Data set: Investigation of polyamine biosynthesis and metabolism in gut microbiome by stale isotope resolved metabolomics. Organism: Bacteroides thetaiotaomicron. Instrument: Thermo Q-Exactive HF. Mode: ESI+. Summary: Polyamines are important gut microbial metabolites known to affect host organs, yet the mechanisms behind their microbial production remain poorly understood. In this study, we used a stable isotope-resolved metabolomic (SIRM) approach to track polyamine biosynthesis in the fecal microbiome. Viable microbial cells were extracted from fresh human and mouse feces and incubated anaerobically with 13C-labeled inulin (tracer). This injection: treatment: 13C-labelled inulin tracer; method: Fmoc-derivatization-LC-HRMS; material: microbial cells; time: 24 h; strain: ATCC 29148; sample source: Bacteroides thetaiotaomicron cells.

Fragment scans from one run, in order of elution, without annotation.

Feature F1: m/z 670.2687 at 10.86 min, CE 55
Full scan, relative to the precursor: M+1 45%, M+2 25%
80.0777 90
107.0638 85
140.0546 104
178.0777 529
179.0858 999
180.0896 170
182.2237 98
196.2494 94
250.7949 121
269.7708 113
304.8679 413
318.0531 99
334.7262 94
397.2484 109
400.1176 101
424.3408 123
465.7545 123
528.7031 110
543.6951 115

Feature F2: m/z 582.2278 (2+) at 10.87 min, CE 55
80.9189 11
114.0643 12
130.0180 12
140.0387 14
142.0178 50
157.0650 45
158.0492 44
160.0282 81
176.0597 17
177.0697 12
178.0779 601
179.0859 999
180.0891 129
183.0443 39
184.0284 27
201.0549 162
202.0388 23
203.7279 53
219.0655 61
224.0710 24
227.0338 60
242.0822 18
245.0448 370
263.0553 75
268.0605 67
304.8819 16
650.5855 12
1045.4354 13

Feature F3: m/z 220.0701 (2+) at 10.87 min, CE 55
56.9655 35
93.0704 21
107.0859 14
119.0859 13
121.0650 28
121.1015 15
143.0731 13
163.0069 16
173.0832 13
178.0779 613
179.0859 999
180.0891 159
181.0173 27
183.0332 63
184.0045 17
192.0333 788
193.0370 56
194.0490 124
201.0435 45
203.1432 53
204.1463 13
208.0284 12
210.0439 291
211.0471 18
212.0595 62
233.0597 61
241.0539 12
273.0435 13

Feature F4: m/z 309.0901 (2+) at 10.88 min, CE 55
56.9656 54
61.0269 41
65.7336 42
67.0550 62
71.3803 47
71.4026 56
74.0245 42
74.3866 42
80.9709 43
80.9979 44
81.0704 49
83.0862 44
84.0814 63
118.4631 48
127.7816 46
171.0427 46
178.0779 693
179.0859 999
180.0894 209
189.0552 58
190.0389 57
202.8627 117
202.8741 128
215.0341 62
233.0442 84
304.8723 181
327.1846 47
533.4644 45

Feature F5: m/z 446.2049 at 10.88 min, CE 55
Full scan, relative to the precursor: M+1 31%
50.8953 71
60.9122 108
71.0058 81
91.0580 85
105.0342 123
178.0782 605
179.0860 999
180.0891 197
224.1368 217
295.1766 87
304.8804 437
355.0675 75

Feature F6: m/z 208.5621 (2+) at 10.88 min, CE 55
56.9656 175
57.0707 46
69.0706 42
72.9603 30
81.0705 33
93.0704 29
95.0861 32
107.0496 70
117.9598 76
118.9679 29
135.9704 27
144.0333 54
146.0491 75
152.0624 43
153.0702 190
154.0177 49
165.0700 45
172.0283 81
174.0440 26
178.0779 534
179.0859 999
180.0892 145
181.0650 610
190.0388 58
192.0545 157
194.0729 27
210.0648 53
304.8782 83

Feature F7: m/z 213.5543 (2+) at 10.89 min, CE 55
56.9656 360
57.0707 162
58.7336 74
61.0691 84
62.5022 78
65.8515 71
65.9102 81
68.4687 78
69.1663 72
71.3161 99
71.3274 94
84.9603 514
88.0762 176
90.9479 78
92.4412 73
120.9812 106
144.0107 93
149.8170 73
171.0916 103
178.0778 999
179.0861 993
180.0890 249
186.8705 70
204.0333 197
208.9734 83
222.0439 506
240.0539 102
422.0953 77

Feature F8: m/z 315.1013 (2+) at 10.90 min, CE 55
56.9657 122
57.0708 25
69.9279 19
71.4958 19
83.9764 24
88.0764 51
106.0868 73
107.0859 19
121.0653 23
158.0494 40
168.0337 33
177.0705 19
178.0780 704
179.0859 999
180.0894 121
183.0446 28
185.0601 54
186.0441 53
203.0709 24
204.0547 48
209.0609 19
211.9362 19
229.0499 150
236.0198 23
247.0602 175
252.0663 34
270.0756 23
359.7719 20

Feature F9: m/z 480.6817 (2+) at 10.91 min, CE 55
119.0858 33
128.0021 21
140.0383 28
155.0491 15
157.0652 33
158.0491 65
160.0284 26
165.0700 35
166.0735 16
167.9935 26
175.0758 27
176.0598 16
177.0702 14
178.0779 439
179.0858 999
180.0892 117
181.0652 18
201.0549 204
219.0654 144
224.0705 28
231.0212 16
242.0809 33
244.6137 14
245.0446 27
331.4812 14
354.4040 14
364.0771 15
763.9849 14

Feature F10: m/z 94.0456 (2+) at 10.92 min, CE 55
52.0753 272
53.0395 408
53.0759 290
53.6947 308
54.4228 258
66.0045 313
67.0551 597
68.6648 321
71.0299 999
71.4888 376
71.4960 317
74.1547 280
77.6559 271
79.3116 280
80.0351 660
81.0343 365
84.5537 290
91.0016 388
91.0549 691
105.0453 614
106.4063 277
107.1342 275
116.5175 272
129.2458 292
148.9692 649
157.6245 298
162.9851 284
187.1643 270

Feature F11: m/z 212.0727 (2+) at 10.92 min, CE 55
56.9656 141
70.0659 31
81.0705 20
84.9604 23
91.0549 19
92.9864 18
98.0605 18
105.0705 20
107.0498 20
116.0023 25
149.0275 87
167.0382 236
169.0172 47
176.0384 44
177.0704 17
178.0541 186
178.0779 592
179.0574 19
179.0859 999
180.0891 149
185.0488 29
187.0276 35
192.0338 24
196.0647 72
201.0440 16
207.4602 18
210.0446 28
219.0810 25

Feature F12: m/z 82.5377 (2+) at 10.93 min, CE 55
55.0551 175
56.0503 916
56.9656 999
58.5054 74
60.9585 60
62.5449 63
62.5971 61
65.0498 65
65.0866 52
65.1077 64
67.5107 167
70.5701 66
71.0299 281
79.0186 128
80.0351 96
80.0583 77
88.0237 87
97.1324 61
100.0249 86
138.4920 58
157.5285 60

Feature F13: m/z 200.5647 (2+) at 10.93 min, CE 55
56.9657 69
65.3105 67
67.9979 68
70.8604 63
83.7552 67
91.0547 210
92.0581 59
103.0546 65
105.0704 138
115.9796 136
131.0858 70
131.9745 777
145.1013 83
149.9852 327
159.1176 66
164.9999 155
165.0703 114
167.0379 68
173.0010 123
178.0780 999
179.0864 990
180.0891 237
192.0334 226
210.0443 75
235.2450 64
262.3596 61
304.8627 183
304.8837 126

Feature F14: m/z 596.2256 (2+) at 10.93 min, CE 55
142.0180 21
158.0494 22
160.0283 42
168.0340 19
177.0702 20
178.0779 702
179.0859 999
180.0891 160
183.0448 17
184.0285 21
185.0606 31
186.0440 46
199.0396 17
201.0550 21
202.0387 39
203.0706 44
204.0548 31
222.0652 18
227.0346 23
229.0500 140
245.0447 172
247.0602 137
252.0661 29
263.0551 31
268.0608 32
270.0767 17
273.0396 40
304.8676 37

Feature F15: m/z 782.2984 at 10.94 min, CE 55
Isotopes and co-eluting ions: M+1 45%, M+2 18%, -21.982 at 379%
56.9656 59
71.0053 48
95.0863 53
100.9264 47
165.0702 64
178.0780 752
179.0857 999
180.0889 92
243.0069 84
249.1689 137
275.1472 63
279.1792 51
471.2391 84

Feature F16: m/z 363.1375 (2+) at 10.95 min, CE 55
56.9656 65
84.0814 20
92.9865 13
114.0406 24
149.0275 102
167.0382 170
169.0178 21
176.0387 29
177.0700 16
178.0541 239
178.0779 757
179.0578 23
179.0859 999
180.0890 117
183.0333 24
185.0489 22
185.0774 17
192.0336 32
196.0650 66
210.0441 16
219.0809 22
222.0441 17
241.0538 91
255.0329 35
259.0650 26
273.0436 108
291.0541 15
344.1326 39

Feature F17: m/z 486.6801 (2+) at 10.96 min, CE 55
83.9763 18
105.0704 137
158.0491 25
168.0335 30
172.0285 14
178.0779 515
179.0858 999
180.0891 127
183.0447 21
184.0287 24
185.0601 41
186.0441 50
201.0550 21
202.0388 41
203.0703 44
204.0545 36
211.0400 21
220.0492 16
222.0654 17
229.0497 182
241.0541 25
247.0603 191
252.0661 34
255.0291 24
263.0468 38
273.0401 53
278.0463 13
319.1102 14

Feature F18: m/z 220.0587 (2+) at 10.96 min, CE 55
56.9657 19
72.9379 23
79.0549 17
90.9484 24
91.0548 137
105.0704 105
148.0083 18
149.0051 87
164.9999 85
165.0701 66
166.9789 29
178.0779 619
178.9794 25
179.0859 999
180.0891 149
180.9947 65
183.0335 16
192.0333 282
193.0371 22
194.0265 49
194.0489 47
201.0435 17
203.1431 51
204.1471 17
210.0439 117
212.0592 34
233.0605 19
239.0152 16

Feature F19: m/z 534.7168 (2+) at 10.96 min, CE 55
138.0550 10
149.0275 78
167.0381 136
169.0175 15
176.0385 33
177.0700 11
178.0541 288
178.0779 601
179.0576 19
179.0858 999
180.0891 125
183.0330 23
185.0489 14
192.0335 21
196.0647 90
201.0436 12
210.0438 12
219.0813 25
222.0440 17
241.0538 88
242.0575 11
255.0332 26
259.0643 25
273.0434 91
291.0548 17
304.8723 29
344.1324 95
345.1359 13

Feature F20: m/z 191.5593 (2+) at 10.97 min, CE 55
56.9656 297
84.0814 69
91.0548 45
97.9918 21
105.0702 50
105.9633 27
116.0022 17
133.0649 36
133.1012 27
149.0275 107
151.0070 18
152.0145 24
165.0698 34
167.0382 228
169.0174 80
169.0650 55
176.0381 47
177.0699 18
178.0542 126
178.0779 999
179.0861 927
180.0892 156
185.0484 29
187.0281 74
190.0537 22
196.0645 42
208.0285 22
304.8758 60

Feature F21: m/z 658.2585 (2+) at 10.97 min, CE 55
105.0703 145
158.0494 23
168.0338 18
172.0284 17
177.0702 17
178.0779 483
179.0858 999
180.0891 122
183.0445 18
184.0284 25
185.0597 32
186.0440 38
202.0388 42
202.2890 34
203.0704 33
204.0545 36
211.0397 19
212.0234 17
229.0498 165
230.0342 18
241.0540 17
247.0603 164
252.0657 43
255.0293 34
270.0768 20
273.0398 88
407.1280 15
433.1068 30

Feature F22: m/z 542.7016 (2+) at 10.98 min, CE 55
149.0049 20
164.9998 36
165.0700 32
165.9712 34
167.0378 18
176.0158 15
177.0701 17
178.0544 25
178.0778 671
179.0858 999
180.0890 116
180.9949 11
183.9818 41
192.0337 20
192.9824 24
194.0264 52
194.0492 28
196.0646 12
211.9767 73
212.0596 16
232.1121 20
239.0155 41
246.1278 30
247.1358 15
273.0435 11
313.0673 45
342.0943 74
343.0981 12

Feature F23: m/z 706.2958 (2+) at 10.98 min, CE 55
149.0275 65
167.0381 110
169.0174 12
176.0383 29
177.0702 13
178.0541 301
178.0778 597
179.0573 22
179.0857 999
180.0890 150
183.0330 19
185.0486 11
192.0333 29
196.0647 78
201.0432 13
210.0437 16
219.0806 30
222.0439 31
223.0428 12
241.0537 78
242.0571 11
255.0329 23
259.0642 23
273.0434 81
274.0464 13
291.0540 16
344.1323 114
345.1355 23

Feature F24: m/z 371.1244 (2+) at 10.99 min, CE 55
57.0707 39
67.0549 51
69.0706 29
81.0704 74
83.0862 33
84.0814 142
85.0847 59
93.0705 23
95.0860 82
107.0860 20
109.1016 44
121.1014 25
130.0866 44
148.0080 28
165.0702 30
178.0541 39
178.0779 461
179.0861 999
180.0890 883
181.0923 89
192.0331 39
194.0490 61
210.0438 24
211.9767 33
212.0597 28
241.0537 21
273.0437 19
304.8699 73

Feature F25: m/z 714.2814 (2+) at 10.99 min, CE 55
149.0048 18
164.9998 38
165.0700 32
165.9713 31
167.0383 12
176.0159 16
177.0700 18
178.0545 26
178.0778 690
179.0858 999
179.9871 11
180.0890 142
180.9950 14
183.9819 39
192.0331 12
192.9823 25
194.0264 57
194.0482 15
211.9768 85
212.0593 14
223.0133 19
239.0154 54
256.0415 21
313.0676 34
314.0704 11
342.0940 118
343.0971 33
344.1324 15

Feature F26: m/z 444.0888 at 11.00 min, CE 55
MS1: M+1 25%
81.0705 12
91.0549 23
100.0764 11
105.0341 17
105.0702 20
119.0859 19
121.0650 12
130.0656 15
149.0051 10
164.9998 15
165.0700 106
165.0913 13
177.0701 11
178.0778 615
179.0857 999
180.0890 111
194.0267 10
239.0156 27
268.9900 21
304.8711 36

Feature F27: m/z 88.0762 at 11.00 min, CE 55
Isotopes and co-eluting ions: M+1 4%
70.0659 12
88.0763 999

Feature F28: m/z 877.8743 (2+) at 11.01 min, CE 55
149.0275 65
167.0381 90
176.0383 23
177.0700 13
178.0541 323
178.0778 538
179.0572 19
179.0857 999
180.0890 137
183.0333 19
192.0333 24
196.0646 82
201.0437 14
202.8526 17
210.0435 12
219.0805 32
222.0439 26
223.0426 12
240.0542 14
241.0537 73
255.0327 27
259.0643 18
273.0433 67
291.0536 14
304.8755 11
344.1323 140
345.1352 34
358.1121 12

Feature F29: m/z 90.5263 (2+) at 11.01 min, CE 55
52.6103 56
54.4488 57
56.9656 109
57.9358 56
63.1389 53
65.0393 256
67.1720 53
68.3237 51
70.9621 60
71.0394 60
72.9380 156
74.1125 53
76.5158 95
77.3356 50
80.5621 70
87.0047 310
88.0049 121
97.0101 64
98.5126 146
100.5108 62
108.9587 77
113.9641 999
115.9645 330
116.9724 151
117.9598 84
131.9744 371
133.9749 97
154.9905 161

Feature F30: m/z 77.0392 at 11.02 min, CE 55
50.0160 276
51.0238 999
53.0394 165
58.3971 57
58.5659 58
65.6709 55
65.6733 58
65.7267 57
65.7307 59
68.3280 53
69.5923 57
77.0392 452

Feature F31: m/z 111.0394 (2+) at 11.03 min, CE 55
50.2729 245
56.0504 299
60.2557 226
65.9085 250
65.9429 261
68.0504 338
68.6044 198
69.0455 284
69.0706 366
70.0659 443
70.9426 490
71.5743 194
77.5245 197
83.0611 905
84.0815 264
86.7770 218
88.0049 544
93.0453 355
96.5314 279
97.0102 439
101.0254 205
105.0036 217
105.5364 336
115.9644 419
153.2523 272
163.7613 233
190.1888 212
203.3803 999

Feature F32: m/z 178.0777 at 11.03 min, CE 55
152.0620 7
176.0622 6
178.0774 999

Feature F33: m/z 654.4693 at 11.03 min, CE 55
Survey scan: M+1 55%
61.0112 23
75.0269 25
77.0425 34
78.0377 13
79.0217 41
79.0549 25
81.0010 13
91.0580 16
93.0372 131
95.0165 50
105.0703 207
116.0530 25
119.0858 25
164.0892 59
169.0678 11
177.0701 11
178.0778 601
178.1048 36
179.0858 999
180.0895 79
181.0683 20
182.0997 10
195.0842 13
210.1574 15
240.1048 14
304.8697 59
352.8900 11

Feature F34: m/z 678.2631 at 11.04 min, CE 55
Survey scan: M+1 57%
72.0815 137
76.0223 60
98.0606 40
115.0870 23
120.0117 70
141.1027 12
178.0779 377
179.0857 999
180.0891 84

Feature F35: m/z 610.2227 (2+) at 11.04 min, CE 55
172.0283 34
178.0779 692
179.0859 999
180.0891 188
181.0927 22
183.0446 15
184.0284 49
186.0442 22
187.0284 19
201.0552 17
202.0388 86
203.0707 13
211.0396 14
212.0235 47
227.0336 28
229.0499 56
230.0336 30
241.0531 33
247.0607 31
252.0663 13
253.0533 13
255.0293 77
273.0398 200
274.0445 23
278.0461 17
296.0566 26
433.1072 53
434.1111 12

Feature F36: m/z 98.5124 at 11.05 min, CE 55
54.0580 74
56.9431 148
56.9656 999
57.0456 61
57.9356 107
65.9507 72
70.0659 180
72.9379 325
81.0316 78
81.0455 115
81.0703 66
90.9483 126

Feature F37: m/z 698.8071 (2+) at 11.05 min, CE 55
151.0606 10
162.0765 87
177.0707 11
178.0779 597
179.0857 999
180.0884 183
203.1031 22

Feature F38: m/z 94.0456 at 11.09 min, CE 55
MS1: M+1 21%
51.9494 264
53.0394 549
67.0551 999
71.0298 682
74.0190 284
77.0394 325
91.0549 853

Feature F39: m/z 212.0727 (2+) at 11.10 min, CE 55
56.9656 154
84.9603 12
105.0703 16
149.0276 142
151.0069 25
167.0381 210
168.0417 13
169.0173 51
176.0386 42
178.0542 192
178.0779 581
179.0573 12
179.0858 999
180.0891 147
183.0331 19
185.0486 16
187.0280 37
190.0541 19
192.0332 32
194.0491 13
196.0646 66
201.0435 12
208.0287 13
210.0439 21
219.0804 14

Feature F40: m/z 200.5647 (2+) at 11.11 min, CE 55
56.9656 80
68.5415 49
71.3810 63
71.4588 58
72.9379 66
80.9915 48
91.0550 222
97.1514 46
105.0705 143
131.9746 152
149.0051 144
149.9848 51
164.9996 209
165.0701 55
166.9789 53
167.0005 56
167.0382 80
178.0544 50
178.0777 999
179.0867 670
180.0892 206
180.9953 98
181.9968 48
202.8606 47
207.6206 86
211.7989 48
239.7199 46
304.8708 79

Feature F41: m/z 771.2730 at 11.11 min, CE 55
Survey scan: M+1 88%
56.9656 61
84.9604 326
102.9707 85
120.9809 38
125.9865 33
167.0381 33
178.0540 46
178.0779 477
179.0859 999
180.0888 85
203.0286 71
223.0433 59
241.0538 320
253.0538 96
255.0330 133
259.0644 133
264.0699 52
269.0489 48
271.0278 46
271.0645 105
273.0436 438
274.0468 28
281.0485 129
291.0536 67
294.0804 30
296.0595 36
299.0593 55
304.8674 45

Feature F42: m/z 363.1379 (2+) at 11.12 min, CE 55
56.9656 82
149.0276 115
167.0382 154
168.0417 13
169.0174 23
176.0386 37
177.0704 17
178.0542 242
178.0779 798
179.0022 14
179.0575 18
179.0859 999
180.0891 122
183.0334 15
185.0488 25
192.0336 29
196.0648 76
201.0439 14
208.0280 12
210.0437 22
223.0437 20
241.0536 112
255.0329 53
259.0648 20
273.0438 121
291.0547 23
304.8669 40
344.1313 37

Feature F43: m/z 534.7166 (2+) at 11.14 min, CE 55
149.0277 81
167.0382 137
169.0176 10
176.0384 28
177.0701 10
178.0542 295
178.0779 605
179.0576 14
179.0859 999
180.0892 128
183.0334 22
185.0487 13
192.0333 30
194.0494 10
196.0647 87
197.0126 13
201.0437 15
210.0443 19
219.0808 23
222.0444 28
241.0538 85
255.0332 35
259.0641 24
271.0275 10
273.0436 77
291.0543 18
344.1326 85
345.1360 16

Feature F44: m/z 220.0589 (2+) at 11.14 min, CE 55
72.9379 34
79.0550 19
91.0548 167
95.0497 22
105.0704 163
121.0655 21
148.0082 28
149.0052 93
150.9843 18
162.9846 21
164.0709 37
165.0000 108
165.0702 78
166.9794 50
177.1278 25
178.0779 607
178.9793 25
179.0859 999
180.0891 156
180.9950 88
192.0332 79
194.0265 60
202.9282 21
202.9404 25
203.1432 77
210.0438 51
239.0159 25
304.8698 32

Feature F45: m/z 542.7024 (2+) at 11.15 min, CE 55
91.0548 12
148.0081 17
149.0050 28
164.9999 41
165.0700 38
165.9714 41
176.0159 14
177.0702 13
178.0545 20
178.0779 691
179.0859 999
180.0891 134
180.9953 16
181.9663 12
183.9820 37
191.0032 12
192.0335 11
192.9823 23
194.0265 59
194.0487 18
211.9768 89
212.0597 12
223.0140 13
239.0157 48
256.0413 16
313.0672 37
342.0943 67
343.0977 15

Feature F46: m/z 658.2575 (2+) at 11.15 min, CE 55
105.0703 145
106.0738 13
158.0490 17
168.0338 13
172.0281 12
178.0779 461
179.0858 999
180.0890 147
184.0281 24
185.0599 38
186.0437 34
201.0549 22
202.0391 45
203.0705 31
204.0544 40
211.0395 22
212.0233 13
222.0648 21
229.0499 159
241.0539 13
247.0604 164
252.0658 31
255.0292 28
270.0756 12
273.0398 97
296.0560 14
407.1286 21
433.1078 24

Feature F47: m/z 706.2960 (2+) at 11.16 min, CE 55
149.0276 68
167.0381 100
169.0173 13
176.0384 27
177.0705 13
178.0541 306
178.0779 538
179.0574 28
179.0858 999
180.0891 140
183.0330 18
192.0333 21
196.0647 81
201.0439 13
210.0442 14
219.0809 30
222.0441 27
223.0431 12
240.0549 13
241.0537 76
242.0572 11
255.0330 22
259.0641 22
273.0435 73
291.0545 11
304.8761 17
344.1325 121
345.1360 23

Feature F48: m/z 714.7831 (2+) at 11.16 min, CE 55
149.0052 25
165.0000 41
165.0702 33
165.9714 34
176.0157 15
177.0701 17
178.0544 24
178.0779 721
179.0243 12
179.0859 999
179.9872 11
180.0892 151
180.9950 12
183.9820 41
192.9823 28
194.0265 65
194.0489 16
211.9769 90
223.0137 21
239.0155 53
256.0420 21
313.0673 37
314.0699 12
342.0943 122
343.0980 29

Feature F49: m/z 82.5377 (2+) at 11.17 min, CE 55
52.7478 25
55.0551 97
56.0503 999
56.6624 25
56.9656 196
57.5293 24
61.0203 27
63.3460 27
63.3807 31
65.9011 33
67.0424 34
67.5107 42
68.6199 28
71.0299 40
71.3687 29
76.5159 43
117.2652 24
123.4232 27
140.0314 30
158.8838 24

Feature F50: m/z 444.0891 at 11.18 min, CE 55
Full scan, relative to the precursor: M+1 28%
57.0707 24
89.0603 23
91.0549 30
93.0705 15
105.0339 19
105.0703 21
121.0652 26
165.0701 100
178.0779 576
179.0858 999
180.0891 95
239.0157 31
268.9900 19
273.0438 19
304.8743 47

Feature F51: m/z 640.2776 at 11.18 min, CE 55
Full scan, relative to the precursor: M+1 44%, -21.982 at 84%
70.9027 106
178.0779 465
179.0861 999
180.0891 147
207.1877 147
207.1980 165
222.8720 77
240.8533 82
279.0380 121
304.8735 188
320.1173 117
407.1499 121
418.2105 122
440.8715 95
549.9177 90
